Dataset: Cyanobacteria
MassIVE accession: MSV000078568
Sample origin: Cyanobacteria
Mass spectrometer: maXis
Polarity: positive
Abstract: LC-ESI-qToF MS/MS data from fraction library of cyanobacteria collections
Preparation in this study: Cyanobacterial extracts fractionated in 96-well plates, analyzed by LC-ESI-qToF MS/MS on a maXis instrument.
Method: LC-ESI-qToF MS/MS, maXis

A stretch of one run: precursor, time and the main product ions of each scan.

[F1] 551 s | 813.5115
226.955 30
320.011 35
342.125 22
389.225 22
403.241 28
445.271 20
750.822 23
809.548 30
811.468 24
813.512 999

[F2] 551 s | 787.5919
226.949 120
446.184 93
491.276 106
596.137 86
615.252 89
623.280 96
650.509 99
652.511 111
653.106 88
787.591 999

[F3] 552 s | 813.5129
127.037 50
153.049 52
236.055 47
271.115 45
315.139 86
387.198 66
387.245 66
506.295 55
726.421 46
813.513 999

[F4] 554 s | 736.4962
135.081 45
164.076 46
226.949 69
237.218 45
243.189 48
257.058 53
559.424 45
689.235 52
733.478 61
736.496 999

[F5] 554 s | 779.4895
373.105 118
438.172 91
541.285 118
567.303 99
611.373 94
651.426 120
654.384 106
691.399 280
693.413 150
779.491 999

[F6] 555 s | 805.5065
226.950 66
441.179 65
493.276 153
565.299 123
677.383 71
717.416 211
718.426 79
787.505 96
803.495 122
805.510 999

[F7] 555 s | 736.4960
159.117 109
167.110 123
200.169 105
219.178 105
227.133 105
285.244 105
289.933 125
669.359 119
733.495 190
736.498 999

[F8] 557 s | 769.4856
183.063 34
226.948 96
309.243 35
430.917 32
463.340 34
499.918 46
585.437 47
765.494 40
766.455 32
769.487 999

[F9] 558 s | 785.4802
158.965 82
228.149 84
752.480 231
753.002 66
753.481 136
781.514 78
782.491 70
782.511 97
783.505 112
785.479 999

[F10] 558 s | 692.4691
226.948 111
313.279 88
387.193 76
469.244 74
505.277 77
533.903 88
556.869 73
631.449 76
688.445 82
692.467 999

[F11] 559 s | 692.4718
216.920 33
222.142 41
226.950 49
343.193 28
385.229 33
420.885 36
649.463 30
651.524 31
690.453 46
692.470 999

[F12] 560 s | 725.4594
153.055 71
167.066 83
173.062 67
226.952 134
299.146 85
307.156 66
343.221 87
358.317 68
448.286 76
725.458 999

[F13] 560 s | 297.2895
65.892 43
158.962 48
180.068 55
205.186 44
234.936 61
237.153 58
243.011 46
256.263 999
257.266 200
258.274 52

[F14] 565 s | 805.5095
226.956 62
437.196 68
593.326 71
622.365 75
717.419 411
718.421 72
719.437 87
788.494 75
803.489 86
805.508 999

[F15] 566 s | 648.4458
189.155 42
306.889 40
350.238 36
380.088 35
414.344 39
475.306 42
491.240 41
599.640 34
612.402 44
648.443 999

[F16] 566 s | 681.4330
175.109 60
252.882 66
383.182 61
388.269 66
403.214 72
574.495 73
638.369 62
677.438 111
679.443 63
681.433 999

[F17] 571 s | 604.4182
117.070 24
161.066 28
405.320 30
469.339 24
498.865 24
526.539 25
585.442 33
586.456 32
601.419 28
604.418 999

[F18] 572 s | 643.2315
536.178 108
537.209 128
549.198 95
565.197 109
575.176 105
593.203 108
594.190 142
625.214 158
626.214 156
643.230 999

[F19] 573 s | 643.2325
537.214 108
538.209 102
549.202 129
557.220 117
565.193 134
566.198 166
569.195 101
593.190 185
625.220 210
643.231 999

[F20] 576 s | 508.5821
101.023 95
120.093 91
161.131 97
226.944 91
353.006 97
394.436 88
437.182 86
463.266 99
464.192 91
508.579 999

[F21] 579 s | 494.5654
155.987 39
184.891 26
226.953 53
288.920 62
324.187 32
354.197 40
425.207 25
441.822 26
491.302 34
494.566 999

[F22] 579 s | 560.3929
236.158 65
243.221 75
299.170 78
326.186 68
385.161 65
442.237 76
448.482 64
489.285 71
526.467 61
560.392 999

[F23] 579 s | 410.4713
122.985 74
135.115 79
191.176 86
219.095 64
343.132 66
350.198 94
375.216 88
382.241 68
408.194 85
410.468 999

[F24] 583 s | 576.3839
199.174 72
226.947 106
332.227 72
352.290 77
442.878 73
471.256 73
573.396 90
573.436 124
573.910 93
576.383 999

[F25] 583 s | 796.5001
73.970 95
242.922 91
362.921 137
581.377 209
582.374 119
607.278 102
607.381 273
613.241 99
794.531 126
796.497 999

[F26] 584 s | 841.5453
158.966 205
226.954 90
248.139 90
364.920 80
377.973 86
498.377 83
702.858 106
838.536 99
839.475 95
841.544 999

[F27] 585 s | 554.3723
152.124 58
221.144 61
362.924 59
542.894 62
543.371 95
546.763 63
551.468 70
551.617 57
552.363 64
554.372 999

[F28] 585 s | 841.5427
158.962 165
226.951 270
286.943 112
439.107 116
634.866 118
675.566 116
702.883 132
837.572 130
838.823 118
841.540 999

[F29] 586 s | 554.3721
131.079 53
352.898 70
363.251 50
524.368 60
543.386 50
551.366 72
551.833 68
552.399 61
552.652 50
554.373 999

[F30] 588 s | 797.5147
159.009 79
197.126 79
228.235 97
561.331 86
604.260 88
659.177 93
720.398 88
774.587 86
795.473 82
797.515 999

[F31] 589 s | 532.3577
147.081 101
151.110 93
181.125 104
197.120 110
521.370 99
529.377 119
530.181 108
530.385 97
530.412 110
532.359 999

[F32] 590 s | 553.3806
185.135 134
188.992 113
313.209 113
368.683 129
371.862 111
412.743 106
540.222 104
550.352 100
551.347 234
553.378 999

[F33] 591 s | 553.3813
214.047 95
285.140 90
497.330 196
510.787 94
511.489 99
550.503 88
551.265 152
551.335 222
551.379 152
553.378 999

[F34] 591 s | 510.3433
221.056 62
260.908 71
306.894 75
373.214 80
476.299 60
490.259 71
492.558 70
499.867 92
508.581 999
510.345 560

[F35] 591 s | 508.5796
166.088 91
169.196 83
207.102 97
226.959 89
256.258 97
274.125 93
306.903 126
406.216 104
425.134 87
508.583 999

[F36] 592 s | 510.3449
226.105 60
259.158 55
304.147 66
329.248 56
410.470 61
465.333 67
500.855 59
507.854 62
508.578 999
510.344 238

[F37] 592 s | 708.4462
226.959 72
235.269 43
455.853 47
493.311 213
494.316 57
495.320 54
519.330 118
692.744 45
706.486 43
708.448 999

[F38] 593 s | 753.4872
177.095 78
178.970 74
446.351 70
498.395 85
581.304 90
675.846 70
709.383 148
711.370 138
751.500 91
753.491 999

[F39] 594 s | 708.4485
407.198 31
413.271 37
493.312 351
494.310 97
495.333 35
519.330 129
520.324 58
705.457 46
705.500 42
708.445 999

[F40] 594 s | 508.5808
177.121 83
276.154 92
336.283 88
365.225 88
443.165 69
474.284 71
480.231 66
505.348 66
506.338 72
508.582 999

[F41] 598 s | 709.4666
226.953 74
294.956 53
400.125 93
607.371 54
689.424 79
694.521 55
706.264 85
706.469 69
706.511 86
709.464 999

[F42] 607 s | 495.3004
158.964 38
226.953 21
360.327 32
362.929 19
414.269 33
415.258 12
419.255 13
463.282 15
485.740 15
495.301 999

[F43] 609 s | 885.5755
388.861 58
413.267 401
414.268 154
452.378 70
494.568 203
495.302 999
495.583 102
496.303 405
497.304 95
885.575 72

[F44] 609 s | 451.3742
178.983 27
226.860 27
255.087 27
269.875 37
302.145 26
339.356 28
360.242 27
413.266 216
414.274 27
451.375 999

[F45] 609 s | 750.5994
171.005 60
301.140 156
320.867 40
360.326 52
413.266 999
414.269 318
415.273 71
709.378 50
711.390 45
748.489 41

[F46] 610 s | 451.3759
226.120 24
226.946 44
228.228 25
261.126 27
338.333 39
404.980 30
413.265 142
414.268 77
420.211 26
451.375 999

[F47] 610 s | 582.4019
226.949 70
242.931 48
430.903 41
446.876 48
446.906 43
539.361 41
561.463 48
564.475 48
579.265 56
582.402 999

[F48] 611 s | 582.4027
109.087 79
226.953 121
242.925 72
289.230 68
306.825 71
579.260 158
579.435 73
580.256 179
580.347 73
582.403 999

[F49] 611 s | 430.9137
109.103 125
127.109 66
158.962 170
226.950 999
227.953 63
366.421 77
393.374 67
428.307 74
428.371 98
429.245 65

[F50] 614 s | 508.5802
123.116 65
147.069 63
165.163 65
226.950 118
256.299 57
306.899 66
352.836 52
371.958 61
492.558 80
508.582 999

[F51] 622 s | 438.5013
161.003 89
216.258 87
244.895 84
320.859 80
371.876 96
421.345 80
435.353 114
436.483 76
436.940 89
438.505 999

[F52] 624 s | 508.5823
138.053 36
226.952 48
256.299 33
327.215 32
398.090 32
399.927 34
449.823 34
505.822 40
506.572 39
508.583 999

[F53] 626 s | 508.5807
132.988 92
157.145 74
226.952 224
230.927 68
248.873 74
257.304 77
371.162 165
373.448 69
374.153 73
508.582 999

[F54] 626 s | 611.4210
116.052 127
158.965 93
200.957 145
272.201 95
283.281 93
320.856 93
395.303 107
505.305 112
521.586 124
611.419 999

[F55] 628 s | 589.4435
229.135 95
252.884 95
377.204 114
456.839 103
463.299 173
492.808 99
541.713 97
556.331 99
587.413 221
589.443 999

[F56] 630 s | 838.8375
158.967 186
226.953 999
277.171 159
362.923 363
430.910 528
498.899 209
566.887 482
634.882 167
702.863 298
770.844 148

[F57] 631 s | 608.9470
158.962 446
200.951 446
226.949 921
336.925 999
402.925 456
441.136 514
495.153 611
520.573 524
605.420 543
608.952 514

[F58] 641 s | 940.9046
226.948 361
228.222 107
299.090 105
417.335 97
430.912 101
522.596 999
523.600 320
524.598 128
771.489 130
860.821 101

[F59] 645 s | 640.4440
158.967 120
226.952 116
283.271 154
352.846 141
465.914 133
506.325 139
574.136 111
637.289 111
638.506 135
640.443 999

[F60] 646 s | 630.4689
158.964 778
173.151 407
226.951 921
265.142 461
312.256 431
362.926 999
381.203 515
430.916 796
496.277 365
630.464 580

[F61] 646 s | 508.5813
226.952 56
227.964 32
228.031 32
317.227 31
371.162 66
430.919 45
441.296 103
442.298 50
443.306 43
508.582 999

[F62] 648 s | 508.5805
256.300 57
270.316 45
306.895 47
371.167 49
439.149 57
441.298 87
442.864 45
505.421 69
506.360 53
508.579 999

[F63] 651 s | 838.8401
226.950 999
294.944 101
362.932 107
430.911 175
430.951 115
566.889 364
634.886 109
702.871 205
835.558 122
835.684 100

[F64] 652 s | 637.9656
158.967 244
226.952 999
294.931 208
362.926 488
371.163 244
430.909 676
566.887 222
570.321 196
634.476 258
637.965 241

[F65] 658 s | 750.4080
226.947 124
374.877 64
430.916 70
653.325 65
709.382 999
710.384 442
711.381 722
712.387 333
746.853 121
747.851 171

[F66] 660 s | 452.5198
173.087 43
184.888 40
190.985 43
200.862 44
228.262 44
410.259 51
431.053 39
450.192 38
450.273 39
452.516 999

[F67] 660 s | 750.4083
693.354 45
695.346 67
709.382 999
710.379 372
711.378 526
712.381 169
713.378 100
746.846 110
747.846 78
748.845 62

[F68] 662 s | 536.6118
109.024 91
129.985 111
201.087 96
226.955 135
256.265 89
489.807 133
520.584 96
533.374 150
533.552 89
536.609 999

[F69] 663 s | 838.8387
151.144 85
158.965 114
200.951 77
226.952 999
498.903 99
566.900 249
634.886 178
702.859 114
757.034 76
770.840 101

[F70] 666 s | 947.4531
226.951 214
371.169 92
430.902 117
430.929 153
447.911 106
478.270 106
593.279 190
594.280 156
873.549 113
947.448 999

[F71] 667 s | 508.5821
216.935 105
227.087 62
256.254 62
333.246 69
430.161 65
453.785 67
502.672 71
505.519 83
506.349 63
508.580 999

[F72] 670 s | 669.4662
226.952 48
311.296 33
362.927 65
430.915 50
431.915 32
469.922 32
498.903 33
665.430 31
667.482 64
669.468 999

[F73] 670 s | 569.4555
137.044 122
226.951 256
233.229 109
241.157 105
265.969 138
362.930 310
430.910 147
431.923 109
567.624 124
569.452 999

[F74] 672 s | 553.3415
352.900 40
441.218 91
497.281 999
498.282 405
499.284 130
538.297 36
550.482 43
550.629 74
551.358 40
551.637 51

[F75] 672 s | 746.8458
679.433 63
693.349 67
694.360 37
695.352 42
709.381 999
710.386 341
711.381 113
743.503 39
744.512 36
746.848 136

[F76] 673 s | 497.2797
158.964 266
226.951 999
227.958 136
241.126 100
301.179 105
337.806 91
362.922 102
494.568 805
495.569 428
497.277 179

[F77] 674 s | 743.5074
226.950 134
295.067 101
317.187 95
331.215 120
442.868 93
472.900 108
597.371 93
679.438 105
718.513 95
743.506 999

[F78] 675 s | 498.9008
100.095 88
158.963 443
184.884 137
226.950 999
362.926 173
495.564 201
495.846 92
496.341 156
496.574 137
497.307 101

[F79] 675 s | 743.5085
200.954 89
226.946 123
233.109 89
362.933 94
365.213 94
424.209 108
430.906 115
475.372 92
676.428 189
743.505 999

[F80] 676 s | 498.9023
158.964 167
184.888 128
226.950 999
227.954 109
294.941 113
320.867 229
362.932 175
429.167 105
495.565 329
496.567 181

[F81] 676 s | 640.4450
132.995 114
148.004 118
158.967 111
269.959 114
296.327 120
336.947 127
569.451 133
625.407 116
638.487 173
640.440 999

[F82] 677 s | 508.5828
172.111 53
226.955 44
276.104 51
300.002 53
301.991 53
306.890 39
371.155 48
468.183 41
505.316 48
508.580 999

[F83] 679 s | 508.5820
144.043 61
172.125 61
251.261 65
257.133 80
299.997 81
437.234 57
453.776 99
464.504 55
505.324 59
508.580 999

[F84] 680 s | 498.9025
158.964 171
226.952 999
226.992 94
362.926 171
495.570 150
496.297 83
496.330 131
496.546 123
497.245 94
497.329 113

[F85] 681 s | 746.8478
158.960 126
226.953 111
523.603 58
653.320 58
693.345 129
709.380 999
710.385 336
711.103 56
711.383 97
746.843 339

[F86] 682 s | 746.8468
179.145 33
226.950 41
235.129 32
373.167 32
414.312 31
709.380 999
710.383 270
711.381 92
744.822 52
746.844 210

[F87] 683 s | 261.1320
188.983 71
190.977 71
259.121 48
261.129 999

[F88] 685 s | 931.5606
226.951 172
362.921 298
503.237 161
551.266 701
552.262 370
844.548 198
865.592 170
872.528 170
899.525 186
931.558 999

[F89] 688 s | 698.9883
226.953 911
294.939 135
362.925 353
430.914 213
498.910 125
566.886 227
567.885 137
632.560 127
692.518 127
698.987 999

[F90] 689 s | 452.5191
133.963 27
226.952 30
239.094 30
301.190 29
302.224 32
354.816 29
385.179 51
423.224 29
449.409 31
452.519 999

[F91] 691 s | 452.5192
148.152 58
188.983 85
229.273 56
259.017 71
261.020 58
372.822 75
381.323 75
413.288 55
449.480 56
452.519 999

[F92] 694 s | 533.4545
157.990 68
226.951 189
284.334 72
352.354 111
353.361 77
398.364 139
430.912 89
531.381 103
531.451 76
533.455 999

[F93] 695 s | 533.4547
184.891 22
226.951 124
227.955 24
265.969 22
362.925 27
398.364 53
399.367 25
471.811 22
531.381 23
533.455 999

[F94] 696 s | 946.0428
158.968 87
226.951 353
265.967 97
359.143 92
466.534 999
467.535 574
468.535 119
565.286 87
900.428 87
942.784 87

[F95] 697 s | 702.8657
158.965 335
226.952 999
362.922 321
430.914 878
498.898 277
566.885 183
698.984 462
699.486 481
699.987 248
700.487 208

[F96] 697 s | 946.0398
227.961 74
334.959 77
362.927 163
466.533 999
467.538 277
468.541 85
534.261 94
565.264 171
619.288 106
862.574 103

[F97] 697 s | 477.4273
102.091 416
226.949 437
228.231 427
256.261 968
284.286 468
358.099 276
474.810 302
475.324 281
475.811 302
477.433 999

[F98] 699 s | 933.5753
226.952 164
362.925 73
503.243 206
606.272 71
693.299 60
770.855 58
901.544 117
902.548 71
931.546 73
933.573 999

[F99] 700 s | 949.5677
226.953 297
430.909 136
466.534 999
467.536 507
504.251 143
517.248 157
536.276 136
565.273 243
713.296 223
949.566 241

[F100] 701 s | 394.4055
156.176 661
159.007 719
179.035 779
185.215 734
189.032 999
190.139 676
202.050 661
212.256 719
227.006 910
283.802 734

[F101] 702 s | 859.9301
159.000 139
227.006 212
339.266 141
420.989 180
459.455 141
467.651 999
505.356 139
561.571 147
621.619 147
815.642 177

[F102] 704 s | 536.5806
189.195 442
227.059 999
266.094 628
269.103 530
318.943 415
504.548 460
533.712 663
534.084 407
534.706 690
534.817 601

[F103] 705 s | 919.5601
227.060 697
363.106 763
431.119 834
503.490 495
591.542 688
592.551 665
677.642 749
885.989 632
901.998 504
918.025 999

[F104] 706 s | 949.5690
227.064 355
266.087 226
466.760 999
467.767 406
517.510 217
534.512 430
565.555 918
566.562 412
593.565 220
713.642 418

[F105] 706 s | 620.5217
159.037 633
227.063 533
249.267 922
431.125 477
492.792 444
520.824 644
582.772 533
598.028 489
606.832 566
617.717 999

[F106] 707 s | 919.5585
227.062 731
503.493 366
504.503 399
531.489 393
591.550 999
592.551 511
832.959 406
859.964 396
901.977 416
918.021 569

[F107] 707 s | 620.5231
227.062 999
333.169 445
421.099 425
432.058 405
500.238 445
516.651 515
531.498 445
586.154 653
600.479 455
618.775 761

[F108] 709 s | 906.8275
159.040 260
227.062 999
363.100 370
431.120 223
499.153 265
635.181 263
771.232 317
885.982 287
904.001 370
905.003 320

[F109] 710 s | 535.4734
535.661 5
535.734 999

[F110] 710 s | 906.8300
159.041 123
227.063 999
228.066 175
363.106 290
431.124 225
591.543 137
635.185 215
703.207 170
771.227 222
904.003 130

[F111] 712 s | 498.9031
159.041 263
227.063 999
228.069 194
229.065 138
292.781 107
363.104 335
495.778 143
495.807 122
496.779 120
496.809 118

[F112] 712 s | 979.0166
227.061 245
363.103 84
431.125 83
466.761 999
467.767 495
468.772 85
469.776 80
635.181 67
703.210 105
771.229 69

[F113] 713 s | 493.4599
227.062 662
235.066 510
326.326 608
410.475 575
456.856 510
472.085 641
473.033 510
490.772 500
491.481 999
493.464 847

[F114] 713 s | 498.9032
159.041 161
227.062 999
229.065 69
293.109 66
295.087 98
321.017 86
363.102 226
391.192 58
495.814 94
496.581 82

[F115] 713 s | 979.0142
159.041 163
227.062 614
354.081 120
363.103 185
466.761 999
467.769 404
503.485 135
703.211 161
772.228 118
839.237 118

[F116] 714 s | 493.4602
159.037 582
227.056 999
293.105 658
313.895 670
379.995 582
383.206 544
449.548 620
455.536 595
488.951 544
493.456 898

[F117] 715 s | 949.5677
363.102 142
466.765 138
503.488 999
504.496 487
517.510 152
621.577 183
647.610 206
707.656 621
875.998 138
918.982 160

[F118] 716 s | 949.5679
227.065 195
467.770 106
503.497 999
504.498 690
520.538 118
621.572 102
648.601 113
707.661 483
708.656 134
918.986 107
